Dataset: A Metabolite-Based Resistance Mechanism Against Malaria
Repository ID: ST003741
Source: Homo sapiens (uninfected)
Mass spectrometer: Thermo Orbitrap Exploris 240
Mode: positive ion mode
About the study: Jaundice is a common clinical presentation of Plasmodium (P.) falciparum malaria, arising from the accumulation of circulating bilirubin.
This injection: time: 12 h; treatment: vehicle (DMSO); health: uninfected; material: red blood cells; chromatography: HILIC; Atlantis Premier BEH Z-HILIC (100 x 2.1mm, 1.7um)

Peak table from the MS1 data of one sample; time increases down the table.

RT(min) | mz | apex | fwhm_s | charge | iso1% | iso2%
17.19 | 182.985 | 9.4e4 | 94 | - | - | -
17.19 | 838.664 | 9.2e4 | 9 | - | - | -
17.19 | 805.581 | 7.9e4 | 25 | - | - | -
17.19 | 760.298 | 7.2e4 | 11 | - | - | -
17.19 | 758.100 | 6.5e4 | 13 | - | - | -
17.21 | 757.452 | 4.7e5 | 7 | - | - | -
17.21 | 779.609 | 4.5e5 | 34 | - | - | -
17.21 | 799.528 | 3.6e5 | 12 | - | - | -
17.21 | 799.106 | 3.5e5 | 27 | - | - | -
17.21 | 844.001 | 1.8e5 | 17 | 2 | 99 | -
17.21 | 845.663 | 1.5e5 | 18 | - | - | -
17.21 | 798.790 | 1.3e5 | 17 | - | - | -
17.21 | 800.578 | 1.3e5 | 8 | 1 | 55 | -
17.21 | 850.446 | 1.2e5 | 13 | - | - | -
17.21 | 714.475 | 1.2e5 | 13 | - | - | -
17.21 | 846.941 | 1.0e5 | 16 | - | - | -
17.21 | 850.223 | 1.0e5 | 6 | - | - | -
17.21 | 795.050 | 9.7e4 | 9 | - | - | -
17.21 | 760.047 | 9.4e4 | 11 | - | - | -
17.21 | 795.103 | 8.2e4 | 12 | - | - | -
17.21 | 847.329 | 8.1e4 | 12 | - | - | -
17.21 | 210.110 | 8.0e4 | 28 | - | - | -
17.21 | 268.104 | 7.8e4 | 74 | - | - | -
17.21 | 850.610 | 6.9e4 | 6 | - | - | -
17.21 | 847.163 | 6.4e4 | 17 | - | - | -
17.21 | 151.949 | 5.9e4 | 42 | - | - | -
17.23 | 723.335 | 2.0e5 | 8 | - | - | -
17.23 | 890.411 | 1.9e5 | 31 | - | - | -
17.23 | 844.385 | 1.6e5 | 14 | - | - | -
17.23 | 840.944 | 1.4e5 | 34 | - | - | -
17.23 | 839.554 | 1.4e5 | 10 | - | - | -
17.23 | 800.420 | 1.3e5 | 9 | - | - | -
17.23 | 838.052 | 1.2e5 | 17 | - | - | -
17.23 | 888.351 | 1.2e5 | 19 | - | - | -
17.23 | 896.879 | 8.4e4 | 10 | - | - | -
17.24 | 800.156 | 1.8e5 | 25 | - | - | -
17.24 | 714.725 | 1.7e5 | 18 | - | - | -
17.24 | 760.147 | 1.1e5 | 6 | - | - | -
17.24 | 888.408 | 1.0e5 | 6 | - | - | -
17.24 | 802.419 | 9.4e4 | 9 | - | - | -
17.24 | 797.684 | 9.0e4 | 15 | - | - | -
17.24 | 882.408 | 8.7e4 | 10 | - | - | -
17.24 | 794.578 | 7.7e4 | 33 | - | - | -
17.24 | 759.904 | 7.5e4 | 6 | - | - | -
17.24 | 840.889 | 7.2e4 | 9 | - | - | -
17.24 | 839.943 | 7.0e4 | 12 | 3 | 213 | -
17.24 | 794.947 | 6.8e4 | 9 | - | - | -
17.24 | 754.951 | 5.7e4 | 7 | - | - | -
17.24 | 143.959 | 4.9e4 | 6 | - | - | -
17.26 | 779.700 | 4.2e5 | 20 | - | - | -
17.26 | 844.552 | 1.9e5 | 30 | 3 | 101 | -
17.26 | 892.999 | 1.8e5 | 31 | - | - | -
17.26 | 844.441 | 1.7e5 | 30 | 2 | 59 | -
17.26 | 889.881 | 1.3e5 | 41 | - | - | -
17.26 | 799.945 | 1.2e5 | 9 | - | - | -
17.26 | 891.823 | 1.2e5 | 14 | 1 | 62 | -
17.26 | 798.105 | 1.2e5 | 6 | - | - | -
17.26 | 896.408 | 1.1e5 | 22 | - | - | -
17.26 | 762.399 | 1.1e5 | 9 | - | - | -
17.26 | 847.885 | 1.1e5 | 16 | - | - | -
17.26 | 798.685 | 1.1e5 | 18 | - | - | -
17.26 | 889.584 | 9.2e4 | 38 | - | - | -
17.26 | 846.061 | 7.9e4 | 31 | - | - | -
17.26 | 428.036 | 7.3e4 | 37 | - | - | -
17.26 | 839.334 | 5.3e4 | 6 | - | - | -
17.26 | 847.941 | 5.1e4 | 6 | - | - | -
17.26 | 886.291 | 4.8e4 | 9 | - | - | -
17.26 | 368.219 | 4.8e4 | 14 | - | - | -
17.27 | 799.053 | 2.4e5 | 25 | - | - | -
17.27 | 779.973 | 1.7e5 | 15 | - | - | -
17.27 | 799.000 | 1.6e5 | 22 | - | - | -
17.27 | 796.737 | 1.6e5 | 21 | - | - | -
17.27 | 841.944 | 1.5e5 | 18 | - | - | -
17.27 | 802.524 | 1.4e5 | 9 | - | - | -
17.27 | 796.104 | 1.2e5 | 13 | - | - | -
17.27 | 843.221 | 1.2e5 | 10 | - | - | -
17.27 | 798.053 | 1.1e5 | 12 | - | - | -
17.27 | 795.526 | 8.8e4 | 15 | - | - | -
17.27 | 850.279 | 8.2e4 | 11 | - | - | -
17.27 | 889.645 | 8.1e4 | 21 | - | - | -
17.27 | 896.819 | 7.0e4 | 11 | - | - | -
17.27 | 801.313 | 7.0e4 | 16 | - | - | -
17.27 | 895.526 | 6.9e4 | 6 | - | - | -
17.27 | 849.609 | 5.5e4 | 10 | - | - | -
17.29 | 759.352 | 4.5e5 | 14 | - | - | -
17.29 | 800.262 | 1.6e5 | 6 | - | - | -
17.29 | 832.344 | 1.3e5 | 6 | - | - | -
17.29 | 802.104 | 9.3e4 | 7 | - | - | -
17.29 | 840.777 | 8.6e4 | 12 | - | - | -
17.29 | 845.332 | 7.4e4 | 8 | 3 | 133 | -
17.29 | 757.701 | 7.4e4 | 7 | - | - | -
17.29 | 845.167 | 7.1e4 | 9 | 2 | 139 | -
17.30 | 889.763 | 1.6e5 | 14 | - | - | -
17.30 | 840.610 | 1.5e5 | 16 | - | - | -
17.30 | 721.432 | 1.4e5 | 4 | - | - | -
17.30 | 800.103 | 1.2e5 | 15 | - | - | -
17.30 | 839.499 | 1.2e5 | 6 | - | - | -
17.30 | 846.998 | 1.1e5 | 6 | - | - | -
17.30 | 894.231 | 1.1e5 | 9 | - | - | -
17.30 | 888.292 | 1.1e5 | 7 | - | - | -
